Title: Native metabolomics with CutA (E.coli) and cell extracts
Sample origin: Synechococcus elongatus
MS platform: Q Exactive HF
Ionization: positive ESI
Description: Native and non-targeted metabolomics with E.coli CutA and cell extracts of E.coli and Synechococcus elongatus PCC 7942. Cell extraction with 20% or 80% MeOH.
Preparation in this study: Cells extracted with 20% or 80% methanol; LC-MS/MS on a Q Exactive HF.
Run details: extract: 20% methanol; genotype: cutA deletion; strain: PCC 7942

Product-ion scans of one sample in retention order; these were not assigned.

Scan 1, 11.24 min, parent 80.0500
strong (>30%): 80.050 53.003
medium (5-30%): 53.998

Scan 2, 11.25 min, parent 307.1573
strong (>30%): 229.001 214.986 213.006
medium (5-30%): 307.157 257.032 255.054 248.991 247.012 241.038 239.059 232.996 230.980 225.041 198.991 197.012
weak (<5%): 283.083 210.991 208.884 182.213 50.027

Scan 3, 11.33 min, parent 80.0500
strong (>30%): 80.050 53.003
medium (5-30%): 53.998
weak (<5%): 63.955 53.039

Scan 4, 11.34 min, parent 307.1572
strong (>30%): 229.001 214.986 213.006
medium (5-30%): 307.158 257.033 255.053 248.991 247.011 241.037 239.058 233.154 232.996 230.981 225.043 198.990 197.012
weak (<5%): 283.086 275.043 240.299 228.290

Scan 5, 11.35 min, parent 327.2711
strong (>30%): 95.016
medium (5-30%): 327.271 251.047 233.036 153.070 152.062 95.050 77.006
weak (<5%): 309.263 118.032 98.985 89.863 81.070 69.071 57.070

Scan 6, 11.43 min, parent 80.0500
strong (>30%): 80.050 53.003
medium (5-30%): 53.998
weak (<5%): 52.019

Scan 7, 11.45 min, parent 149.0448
strong (>30%): 149.044 121.029 93.037 91.058 73.047 65.039
medium (5-30%): 121.039 75.027

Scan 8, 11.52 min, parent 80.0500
strong (>30%): 80.050 53.003
medium (5-30%): 53.998

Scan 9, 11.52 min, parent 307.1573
strong (>30%): 229.001 214.986 213.006
medium (5-30%): 307.158 257.033 255.053 248.991 247.012 241.038 239.058 232.996 230.981 225.043 198.991 197.012
weak (<5%): 283.084 275.044 267.090 252.018 228.981 220.187 210.990

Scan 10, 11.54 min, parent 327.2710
strong (>30%): 95.016
medium (5-30%): 327.273 303.335 77.006
weak (<5%): 145.067 130.937 118.032 113.026 109.101 109.032 106.043 98.984 97.102 95.086 88.088 85.101 83.086 81.070 71.086 69.071 67.055 57.071

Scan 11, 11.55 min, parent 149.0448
strong (>30%): 149.044 121.029 93.037 91.058 73.047
medium (5-30%): 121.038 75.027 65.039

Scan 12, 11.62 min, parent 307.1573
strong (>30%): 229.001 214.986 213.006
medium (5-30%): 307.157 257.033 255.054 248.992 247.012 241.037 239.058 232.996 230.981 225.043 198.991 197.012
weak (<5%): 290.264 283.084 275.043 267.090 258.942 231.017 217.002 213.027 210.990 105.126 56.024

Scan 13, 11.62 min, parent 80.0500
strong (>30%): 80.050 53.003
medium (5-30%): 53.998
weak (<5%): 69.930 51.895

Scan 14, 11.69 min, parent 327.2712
strong (>30%): 95.016
medium (5-30%): 327.271 81.070 77.006
weak (<5%): 184.911 132.102 118.032 113.027 109.032 98.984 97.102 95.086 89.060 83.086 71.086 69.070 67.055 64.914 61.011 58.944 57.071 55.055

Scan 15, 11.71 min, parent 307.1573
strong (>30%): 229.001 214.986 213.006
medium (5-30%): 307.157 257.032 255.053 248.990 247.012 241.037 239.058 232.996 230.981 225.042 198.991 197.012
weak (<5%): 283.085 275.043 267.091 231.017 228.963 217.002 210.991 192.981

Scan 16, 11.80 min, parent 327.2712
strong (>30%): 95.016
medium (5-30%): 327.270 77.006
weak (<5%): 309.261 303.337 131.053 118.032 117.073 117.037 113.027 111.118 109.101 109.032 98.984 97.101 95.086 93.037 85.102 83.086 81.070 79.021 71.086 69.071 67.055 57.070 55.055

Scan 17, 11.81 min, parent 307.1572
strong (>30%): 229.001 214.986
medium (5-30%): 307.158 257.032 255.053 248.991 247.012 241.038 239.058 232.996 230.981 225.042 219.747 213.007 198.991 197.012
weak (<5%): 303.317 283.086 267.087 89.043

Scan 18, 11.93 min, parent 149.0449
strong (>30%): 149.045 121.028 91.058 65.039
medium (5-30%): 121.039 110.996 93.037 75.027 73.047

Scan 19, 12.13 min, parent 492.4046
strong (>30%): 74.097
medium (5-30%): 303.327 166.858 57.071

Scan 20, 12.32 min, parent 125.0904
strong (>30%): 125.091 84.045
medium (5-30%): 84.064

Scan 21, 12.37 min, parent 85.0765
strong (>30%): 85.077
medium (5-30%): 82.076 68.050 58.066

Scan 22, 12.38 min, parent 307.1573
strong (>30%): 229.001 214.986 213.006
medium (5-30%): 307.157 257.033 255.053 248.991 247.012 241.037 239.059 232.997 230.980 225.043 221.008 198.991 197.011
weak (<5%): 287.845 275.043

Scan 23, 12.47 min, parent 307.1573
strong (>30%): 229.001 214.986 213.007
medium (5-30%): 307.157 257.033 255.053 248.991 247.011 241.038 239.058 232.996 230.981 225.042 221.078 198.991 197.012
weak (<5%): 283.085 275.043 267.090 252.018 231.016 217.001 179.823

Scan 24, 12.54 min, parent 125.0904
strong (>30%): 125.091 84.045
medium (5-30%): 84.064 84.058 83.061

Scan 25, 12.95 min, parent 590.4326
strong (>30%): 74.097
medium (5-30%): 347.177 291.114 57.071
weak (<5%): 465.290 449.989 403.241 300.085 289.087 235.051 156.032

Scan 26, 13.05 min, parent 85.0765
strong (>30%): 85.076
medium (5-30%): 68.050 58.066

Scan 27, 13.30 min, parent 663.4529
strong (>30%): 551.327 495.265 439.203 383.140 327.077
medium (5-30%): 607.394 57.071
weak (<5%): 495.350 495.328 383.084 307.109 251.046 147.117 55.031 55.028

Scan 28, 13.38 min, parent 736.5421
strong (>30%): 74.097
medium (5-30%): 551.328 495.266 439.204 57.071
weak (<5%): 607.390 383.141 327.078

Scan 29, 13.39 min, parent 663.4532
strong (>30%): 551.328 495.265 439.203 383.140 327.078
medium (5-30%): 607.391 57.071
weak (<5%): 538.889 495.181 326.249 251.048 74.097 55.028

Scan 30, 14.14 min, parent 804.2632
strong (>30%): 74.097
medium (5-30%): 75.100 57.070
weak (<5%): 235.220

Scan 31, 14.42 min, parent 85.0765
strong (>30%): 85.076
medium (5-30%): 80.958 68.050 58.066

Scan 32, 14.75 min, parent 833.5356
strong (>30%): 765.548
medium (5-30%): 509.309 497.308 85.029
weak (<5%): 765.779 357.145 313.276 259.079 243.084 223.217 143.841 127.038 97.029 95.086 91.039 85.102 85.059 83.086 81.070 73.029 71.086 61.029

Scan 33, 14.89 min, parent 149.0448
strong (>30%): 149.044 121.029 91.058 73.047
medium (5-30%): 104.948 93.956 93.037 80.050 75.027 50.905

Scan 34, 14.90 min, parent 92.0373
strong (>30%): 89.002 59.931 52.019
medium (5-30%): 90.001 86.941 61.928
weak (<5%): 76.934 60.931 55.042 52.895

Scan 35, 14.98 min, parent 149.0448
strong (>30%): 149.045 121.029 93.037 91.058 73.047
medium (5-30%): 105.963 75.027 65.039 52.024

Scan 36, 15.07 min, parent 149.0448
strong (>30%): 149.045 121.029 93.037 91.058 73.047
medium (5-30%): 105.963 93.055 75.027

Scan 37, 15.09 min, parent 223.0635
strong (>30%): 223.065 149.012 131.002
medium (5-30%): 209.013 207.032 167.022 100.991 91.058 73.047 56.966
weak (<5%): 196.981 119.001 112.992 98.976 93.055 58.066 57.070 56.968

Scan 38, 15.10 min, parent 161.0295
strong (>30%): 161.029 151.045 133.035
medium (5-30%): 133.065 121.035 103.024
weak (<5%): 156.050 151.941 149.012 131.019 119.086 115.024 105.004 100.076 91.055 88.021 86.993 85.014 84.016 83.058 67.913

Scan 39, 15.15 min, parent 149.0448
strong (>30%): 149.044 121.028 93.037 91.058 73.047
medium (5-30%): 121.037 105.963 90.948 75.027 65.039

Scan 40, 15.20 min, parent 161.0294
strong (>30%): 161.029 151.045 133.065 133.035
medium (5-30%): 131.019 121.035 103.024
weak (<5%): 156.050 149.013 137.987 135.024 123.023 119.086 105.004 104.910 100.076 93.021 91.055 84.015 57.026

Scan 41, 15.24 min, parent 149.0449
strong (>30%): 149.045 121.029 93.037 91.058 73.047
medium (5-30%): 121.102 121.066 78.881 75.027 65.039 53.969

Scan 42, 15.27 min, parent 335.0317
strong (>30%): 260.995 242.985 149.012
medium (5-30%): 228.969 186.958 167.022 131.002
weak (<5%): 333.115 303.346 284.011 260.948 246.980 230.984 204.969 182.898 168.948 150.940 117.053 112.991 56.965

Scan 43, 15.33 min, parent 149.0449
strong (>30%): 149.045 121.029 93.037 91.058 73.048
medium (5-30%): 144.018 75.027 65.039

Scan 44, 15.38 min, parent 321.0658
strong (>30%): 229.019 199.008
medium (5-30%): 303.328 246.988 228.978 211.008 180.997 172.992 154.982 142.982
weak (<5%): 309.863 149.012 94.945 58.984 55.043

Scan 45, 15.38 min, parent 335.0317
strong (>30%): 260.995 242.984 149.012
medium (5-30%): 284.011 260.964 246.980 228.968 186.958 167.023 131.002
weak (<5%): 304.720 261.020 204.968 86.021 71.928

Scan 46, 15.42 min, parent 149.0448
strong (>30%): 149.045 93.037 91.058 73.047
medium (5-30%): 121.029 117.883 89.871 75.027 65.039

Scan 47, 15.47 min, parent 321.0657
strong (>30%): 229.019 199.008
medium (5-30%): 228.978 211.008 180.997 172.992 154.982 142.982
weak (<5%): 246.988 168.997 95.020 84.979 84.081

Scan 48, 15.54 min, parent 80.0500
strong (>30%): 80.050 53.003
medium (5-30%): 53.998
weak (<5%): 74.962

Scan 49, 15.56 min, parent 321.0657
strong (>30%): 229.018 199.008
medium (5-30%): 228.978 220.843 211.008 180.997 172.992 154.982
weak (<5%): 168.998 142.982

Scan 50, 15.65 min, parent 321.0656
strong (>30%): 229.019 199.008
medium (5-30%): 228.978 211.008 180.998 172.992 154.982 142.982
weak (<5%): 299.785 247.029 246.987 229.044 172.954 168.997 138.069

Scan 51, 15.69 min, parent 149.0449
strong (>30%): 149.045 121.028 93.037 91.058 73.047
medium (5-30%): 125.932 75.027
